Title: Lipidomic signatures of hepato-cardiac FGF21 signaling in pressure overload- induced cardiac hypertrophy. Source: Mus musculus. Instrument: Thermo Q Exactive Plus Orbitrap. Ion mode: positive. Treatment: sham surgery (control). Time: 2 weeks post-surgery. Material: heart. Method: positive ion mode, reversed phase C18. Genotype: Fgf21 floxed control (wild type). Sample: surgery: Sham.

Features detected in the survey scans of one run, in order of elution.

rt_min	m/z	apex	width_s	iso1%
14.59	722.6299	8.4e4	6	-
14.61	366.2481	1.3e5	168	-
14.61	436.2904	8.2e4	38	-
14.62	608.6342	7.1e5	3	38
14.62	676.6593	2.5e5	8	-
14.62	720.6501	1.7e5	3	-
14.62	416.2638	1.0e5	112	-
14.62	356.2427	8.9e4	69	-
14.62	168.1017	8.6e4	86	-
14.63	846.6947	1.2e6	11	55
14.63	843.7314	7.4e5	11	56
14.63	1101.8923	2.6e5	8	63
14.63	1073.8626	1.6e5	7	103
14.63	1486.9736	1.5e5	6	94
14.63	476.3215	1.4e5	55	-
14.63	1115.9088	1.3e5	3	-
14.63	358.2584	1.2e5	134	-
14.63	914.7806	1.1e5	17	-
14.63	748.5427	1.1e5	86	-
14.63	334.2213	9.7e4	74	-
14.63	760.6436	9.0e4	5	-
14.65	709.7182	1.7e6	4	-
14.65	830.6624	1.7e6	6	44
14.65	872.7100	1.4e6	16	53
14.65	694.6820	1.1e6	4	-
14.65	1495.9623	9.0e5	7	67
14.65	672.6258	5.0e5	4	43
14.65	577.5189	3.8e5	8	-
14.65	792.5533	3.4e5	10	52
14.65	682.6703	2.4e5	4	-
14.65	764.5232	2.3e5	8	-
14.65	595.4721	2.1e5	16	-
14.65	938.7227	1.9e5	8	-
14.65	432.2952	1.9e5	86	-
14.65	1014.7881	1.7e5	4	85
14.65	152.0704	1.4e5	310	-
14.65	490.3372	1.3e5	88	-
14.65	840.7277	1.2e5	5	-
14.65	474.3424	1.1e5	70	-
14.65	342.2269	8.6e4	70	-
14.65	193.1222	8.6e4	156	-
14.65	488.3579	8.5e4	66	-
14.65	504.3161	7.7e4	33	-
14.68	695.5032	2.0e6	8	50
14.68	786.7003	1.8e6	9	48
14.68	800.7165	6.6e5	13	54
14.68	1030.7815	5.9e5	5	73
14.68	502.3159	5.3e5	37	-
14.68	758.6685	5.2e5	13	-
14.68	684.6131	4.5e5	15	47
14.68	487.3926	2.6e5	30	-
14.68	898.7272	2.6e5	16	51
14.68	862.6917	2.6e5	11	51
14.68	761.5880	1.8e5	31	-
14.68	516.3319	1.7e5	94	-
14.68	726.6606	1.6e5	11	-
14.68	332.2067	1.3e5	9	-
14.68	474.3059	1.1e5	63	-
14.68	227.1275	9.8e4	145	-
14.68	473.3770	9.6e4	29	-
14.68	759.5733	9.2e4	26	-
14.68	492.3164	8.8e4	38	-
14.68	246.2424	8.5e4	74	-
14.68	181.1221	7.8e4	60	-
14.72	964.7374	7.5e5	9	-
14.72	710.6290	5.5e5	6	-
14.72	501.4083	3.6e5	26	-
14.72	886.7485	3.0e5	12	-
14.72	515.4242	2.8e5	32	33
14.72	912.7642	2.2e5	17	57
14.72	982.8425	1.8e5	9	65
14.72	601.5201	1.1e5	8	-
14.72	422.2746	1.0e5	76	-
14.72	506.3324	9.7e4	55	-
14.75	1488.9877	1.6e6	12	87
14.75	1438.9718	1.1e6	6	84
14.75	621.4875	1.0e6	10	43
14.75	571.4715	7.8e5	8	-
14.75	1058.8134	6.4e5	12	75
14.75	1462.9710	6.3e5	10	83
14.75	1421.9453	5.8e5	8	-
14.75	651.5344	4.7e5	10	-
14.75	888.7069	4.3e5	15	61
14.75	310.3096	3.3e5	25	-
14.75	1469.9437	2.3e5	13	-
14.75	330.2637	8.2e4	80	-
14.79	826.6676	2.1e6	6	60
14.79	1472.9642	1.2e6	10	-
14.79	882.7115	1.0e6	6	-
14.79	151.0751	7.7e5	6	-
14.79	590.4278	5.8e5	6	-
14.79	369.3506	3.8e5	14	-
14.79	279.1585	3.5e5	154	-
14.79	153.0907	3.2e5	10	-
14.79	163.0750	2.9e5	12	-
14.79	390.2845	2.6e5	51	-
14.79	816.6472	2.6e5	38	-
14.79	364.2322	2.4e5	55	-
14.79	270.3150	2.3e5	49	-
14.79	348.3254	2.0e5	48	-
14.79	378.2111	1.8e5	21	-
14.82	388.2552	8.3e5	6	-
14.82	788.6746	8.2e5	14	45
14.82	169.0855	7.8e5	8	-
14.82	912.7351	3.5e5	12	-
14.82	625.6320	2.0e5	25	-
14.85	650.5109	1.5e6	10	-
14.85	665.5130	4.9e5	14	-
14.85	881.4715	3.1e5	14	-
14.85	890.7799	2.3e5	23	-
14.85	432.2374	1.3e5	31	-
14.85	512.4157	1.1e5	98	-
14.89	673.5183	1.9e6	12	47
14.89	814.6903	1.7e6	13	-
14.89	914.7224	8.7e5	8	-
14.89	762.6603	5.7e5	16	50
14.89	838.6914	3.6e5	24	-
14.89	884.7693	3.0e5	6	-
14.89	758.5684	2.8e5	39	-
14.89	932.8265	1.9e5	11	-
14.89	836.6074	1.1e5	24	-
14.92	1414.9730	2.1e6	6	87
14.92	547.4715	2.0e6	8	36
14.92	864.7067	1.7e6	19	62
14.92	1397.9472	1.3e6	6	88
14.92	794.6442	5.2e5	8	-
14.92	813.6832	3.4e5	23	-
14.92	958.8426	2.2e5	16	-
14.92	787.6036	1.8e5	21	-
14.92	226.1798	1.7e5	109	-
14.92	258.2784	1.3e5	19	-
14.92	211.1326	1.2e5	120	-
14.96	1008.8011	1.2e6	8	-
14.96	1483.0295	5.6e5	6	90
14.96	915.7825	1.7e5	13	-
14.99	890.7219	2.1e6	13	56
14.99	966.7278	2.1e6	8	65
14.99	1471.9566	2.0e6	11	80
14.99	840.7066	2.0e6	15	-
14.99	833.4717	1.2e6	8	34
14.99	1016.7422	9.8e5	8	77
14.99	1084.8326	8.7e5	13	100
14.99	941.7182	7.9e5	13	-
14.99	902.7211	7.2e5	6	-
14.99	851.4819	6.8e5	10	-
14.99	1112.8617	6.6e5	13	-
14.99	850.4982	5.7e5	11	57
14.99	369.3503	4.3e5	11	-
14.99	888.7634	3.6e5	19	52
14.99	647.4579	3.1e5	33	-
14.99	839.6938	2.4e5	21	-
14.99	900.7400	1.6e5	11	-
14.99	852.7082	1.5e5	21	-
14.99	803.6940	1.4e5	11	-
14.99	227.1271	1.0e5	27	-
15.03	634.5389	1.7e6	13	36
15.03	916.7148	1.4e6	11	55
15.03	874.7243	3.2e5	13	-
15.03	890.6999	2.8e5	8	79
15.03	842.7122	2.5e5	11	-
15.03	334.1849	1.5e5	15	-
15.03	759.5717	1.4e5	19	-
15.06	197.0804	2.1e6	8	-
15.06	854.7225	1.9e6	6	59
15.06	1499.9902	1.6e6	13	-
15.06	983.7819	1.0e6	11	-
15.06	643.5295	2.5e5	13	-
15.06	759.6367	1.9e5	37	-
15.06	267.1586	1.2e5	96	-
15.06	180.1378	1.0e5	25	-
15.10	764.6756	2.0e6	8	57
15.10	878.7225	1.7e6	8	62
15.10	980.7697	1.5e6	11	82
15.10	1026.8464	1.4e6	8	-
15.10	1035.7942	1.2e6	15	-
15.10	587.5032	9.2e5	10	-
15.10	754.6488	5.2e5	8	-
15.10	928.7382	2.7e5	15	-
15.10	561.4872	2.7e5	11	-
15.10	675.5349	2.6e5	11	-
15.10	960.7645	2.4e5	6	-
15.10	828.7065	2.2e5	17	-
15.10	1429.9915	2.2e5	13	-
15.10	196.1327	1.1e5	17	-
15.13	1086.8475	1.1e6	10	72
15.13	904.7379	1.1e6	13	64
15.13	698.8479	1.1e6	6	-
15.13	1088.8619	1.0e6	6	74
15.13	1114.8761	6.8e5	17	-
15.13	651.5352	6.0e5	8	62
15.13	832.7384	5.2e5	8	-
15.13	914.7794	2.4e5	21	-
15.13	614.4819	1.2e5	21	-
15.13	344.2422	1.1e5	17	-
15.13	179.1064	1.1e5	143	-
15.17	858.7541	1.9e6	6	59
15.17	1060.8326	1.5e6	6	77
15.17	1416.9877	1.5e6	13	88
15.17	886.7846	1.3e6	6	61
15.17	547.4713	1.3e6	8	-
15.17	574.4905	1.2e6	11	-
15.17	1018.7598	1.1e6	6	69
15.17	1399.9626	9.7e5	6	-
15.17	857.7344	2.7e5	15	-
15.17	332.2057	1.2e5	17	-
15.20	954.7532	1.4e6	6	59
15.20	930.7534	9.8e5	13	56
15.20	959.7838	9.1e5	17	-
15.20	867.7058	4.3e5	19	-
15.20	607.5061	4.2e5	6	-
15.20	619.5290	3.8e5	8	-
15.20	881.7417	3.4e5	13	-
15.20	290.1590	1.6e5	57	-
15.24	1052.8623	1.8e6	8	-
15.24	1050.8456	1.7e6	11	67
15.24	854.7224	1.4e6	8	71
15.24	980.7685	1.1e6	6	73
15.24	1009.7966	1.0e6	21	-
15.24	998.7965	9.8e5	11	-
15.24	1044.7742	6.7e5	11	-
15.24	339.2883	5.4e5	11	-
15.24	183.1011	1.2e5	25	-
15.27	952.8299	1.8e6	10	-
15.27	976.8307	1.7e6	8	61
15.27	884.7694	1.7e6	10	62
15.27	1070.8144	5.6e5	15	85
15.27	636.5559	2.7e5	25	-
15.27	704.5154	1.6e5	109	-
15.27	542.5649	1.1e5	27	-
15.31	951.8189	1.3e6	6	-
15.31	1020.7737	1.3e6	8	99
15.31	924.7960	1.2e6	10	-
15.31	804.7077	3.4e5	12	-
15.31	805.7102	2.9e5	8	-
15.34	830.7233	1.5e6	8	54
15.34	1042.8419	8.9e5	6	-
15.34	1200.8923	8.5e5	8	80
15.37	982.7841	1.3e6	8	-
15.37	956.7696	1.1e6	8	85
15.37	1078.8786	8.6e5	8	84
15.37	1484.0372	7.4e5	12	-
15.37	1039.8238	6.2e5	14	-
15.37	1226.9084	5.8e5	8	76
15.37	615.5342	5.7e5	8	-
15.37	1466.0079	5.2e5	8	-
15.37	778.5894	1.9e5	70	-
15.41	399.2518	1.6e6	6	-
15.41	766.6917	1.4e6	6	-
15.41	652.6710	1.6e5	12	-
15.41	228.1955	1.5e5	224	-
15.44	920.1959	1.2e6	6	76
15.44	1419.0037	7.2e5	10	84
15.44	1401.9775	4.4e5	10	103
15.44	1459.9956	3.1e5	10	-
15.44	460.3260	1.5e5	21	-
15.48	860.7703	2.0e6	8	59
15.48	603.5343	1.7e6	10	59
15.48	902.8155	1.1e6	6	72
15.48	1044.8558	6.9e5	12	-
15.48	385.2727	5.3e5	12	-
15.48	503.3196	2.4e5	263	-
15.48	760.5853	1.6e5	12	-
15.51	1080.8941	1.5e6	12	61
15.51	886.7660	1.5e6	6	-
15.51	958.7848	1.3e6	8	-
15.51	885.7656	1.1e6	8	-
15.51	1012.8056	6.0e5	10	-
15.51	1072.8320	6.0e5	10	-
15.51	358.3670	2.1e5	60	-
15.55	754.6919	2.0e5	10	-
15.58	880.7457	2.0e6	8	-
15.58	911.7811	1.4e6	8	76
15.58	937.7720	1.3e6	8	-
15.58	983.8728	1.0e6	6	-
15.58	953.8090	9.4e5	10	-
15.58	875.7099	8.3e5	8	-
15.58	1486.0541	4.4e5	6	-
15.58	926.7825	3.5e5	14	-
15.58	179.1062	1.8e5	10	-
15.61	999.7921	1.5e6	20	-
15.61	963.7933	1.3e6	14	-
15.61	1056.8342	1.3e6	12	73
15.61	989.8092	1.1e6	10	-
15.61	1031.8546	7.9e5	20	-
15.61	1044.8582	6.9e5	8	-
15.61	424.3624	1.9e5	24	-
15.61	506.3316	1.4e5	10	-
15.65	806.7236	1.8e6	8	48
15.65	951.7396	1.7e6	8	77
15.65	1002.8474	1.7e6	8	80
15.65	1228.9232	7.7e5	8	100
15.65	1068.8942	6.5e5	20	79
15.65	977.7545	4.9e5	10	-
15.65	722.5270	2.0e5	16	-
15.65	420.2947	1.9e5	27	-
15.65	565.5658	1.3e5	12	-
15.68	1474.0530	2.0e6	10	53
15.68	1430.0082	1.8e6	8	90
15.68	1421.0195	1.7e6	8	75
15.68	1056.8933	1.5e6	16	77
15.68	1457.0253	1.2e6	10	-
15.68	984.7994	1.2e6	10	-
15.68	1022.7898	1.2e6	12	-
15.68	1403.9937	1.1e6	6	83
15.68	1093.8979	4.8e5	8	-
15.68	501.4077	2.7e5	29	-
15.68	742.5378	1.9e5	70	-
15.68	515.4235	1.7e5	8	-
15.68	546.3995	1.6e5	18	-
15.72	1482.0373	1.5e6	10	84
15.72	1018.8469	1.5e6	12	85
15.72	1039.8500	1.1e6	6	-
15.72	1066.8785	9.9e5	8	-
15.72	1082.9061	4.7e5	27	61
15.72	450.3053	2.1e5	31	-
15.72	487.3919	1.8e5	27	-
15.72	460.2897	1.7e5	16	-
15.75	964.8081	2.0e6	20	58
15.75	927.7401	1.9e6	16	74
15.75	953.7547	1.8e6	8	-
15.75	1006.8507	1.2e6	18	79
15.75	1032.8666	7.5e5	12	-
15.75	199.1803	2.5e5	371	-
15.75	376.2684	2.1e5	28	-
15.75	392.2638	2.1e5	209	-
15.75	502.3364	1.5e5	14	-
15.75	1076.8569	1.5e5	18	-
15.75	283.1743	1.5e5	28	-
15.78	934.7607	1.3e6	6	77
15.82	573.4870	7.6e5	10	-
15.82	348.2371	2.4e5	31	-
15.82	434.2746	2.0e5	225	-
15.85	651.5346	1.3e6	8	-
15.85	274.2733	1.2e6	76	16
15.85	939.7871	1.2e6	8	-
15.85	954.8195	1.0e6	14	-
15.85	415.2106	5.1e5	49	-
15.85	229.2268	4.3e5	12	-
15.85	290.2682	3.5e5	12	-
15.85	272.1849	2.4e5	20	-
15.85	318.1908	2.3e5	221	-
15.85	354.2841	2.3e5	76	-
15.88	901.7260	1.2e6	10	-
15.88	369.3508	1.0e6	10	-
15.88	1406.0085	7.9e5	10	66
15.88	927.7160	5.6e5	12	-
15.88	300.1437	3.0e5	41	-
15.88	239.1483	2.9e5	69	-
15.88	195.1223	2.2e5	36	-
15.88	422.2739	2.2e5	28	-
15.88	760.5853	1.8e5	14	-
15.88	228.2316	1.6e5	16	-
15.92	808.7390	1.8e6	8	52
15.92	979.7707	1.2e6	12	80
15.92	782.7237	8.9e5	8	54
15.92	1423.0351	8.2e5	10	110
15.92	1450.0532	5.8e5	8	-
15.92	579.5243	3.2e5	8	-
15.92	330.2266	1.3e5	10	-
15.95	1000.8052	1.5e6	10	62
15.95	1042.8785	8.5e5	6	-
15.95	1070.9087	5.4e5	10	84
15.95	1084.8658	4.4e5	10	66
15.95	1476.0684	3.6e5	8	-
15.95	1480.0205	1.9e5	8	-
15.99	887.7700	1.5e6	8	-
15.99	860.7525	1.3e6	10	-
15.99	994.8493	1.2e6	10	66
15.99	928.8104	1.1e6	12	-
15.99	1008.8666	7.3e5	8	76
15.99	1022.8719	5.3e5	10	-
15.99	394.2792	2.4e5	88	-
15.99	945.7303	2.2e5	10	-
15.99	344.2422	1.9e5	45	-
16.02	929.7555	1.7e6	16	65
16.02	955.7711	1.6e6	16	71
16.02	966.8217	1.5e6	16	-
16.02	981.7860	1.1e6	8	94
16.02	1027.8237	4.9e5	10	-
16.02	1048.8912	4.8e5	19	-
16.02	1021.8689	4.7e5	25	-
16.02	1047.8828	3.8e5	18	-
16.02	390.2482	2.3e5	294	-
16.02	502.3732	1.6e5	14	-
16.02	565.5662	1.5e5	29	-
16.02	542.5653	1.3e5	23	-
16.06	932.8055	1.5e6	8	-
16.06	988.8310	1.4e6	10	-
16.06	880.8329	7.3e5	14	-
16.06	561.5234	5.5e5	16	-
16.06	910.7650	5.5e5	8	-
16.06	962.7901	5.2e5	6	57
16.06	958.8185	4.8e5	19	-
16.06	366.2481	1.7e5	195	-
16.09	1052.8613	1.3e6	14	72
16.09	933.8412	5.4e5	14	-
16.09	158.1538	3.4e5	232	-
16.09	474.2849	2.8e5	235	-
16.09	526.4316	2.7e5	188	-
16.09	320.2059	2.3e5	48	-
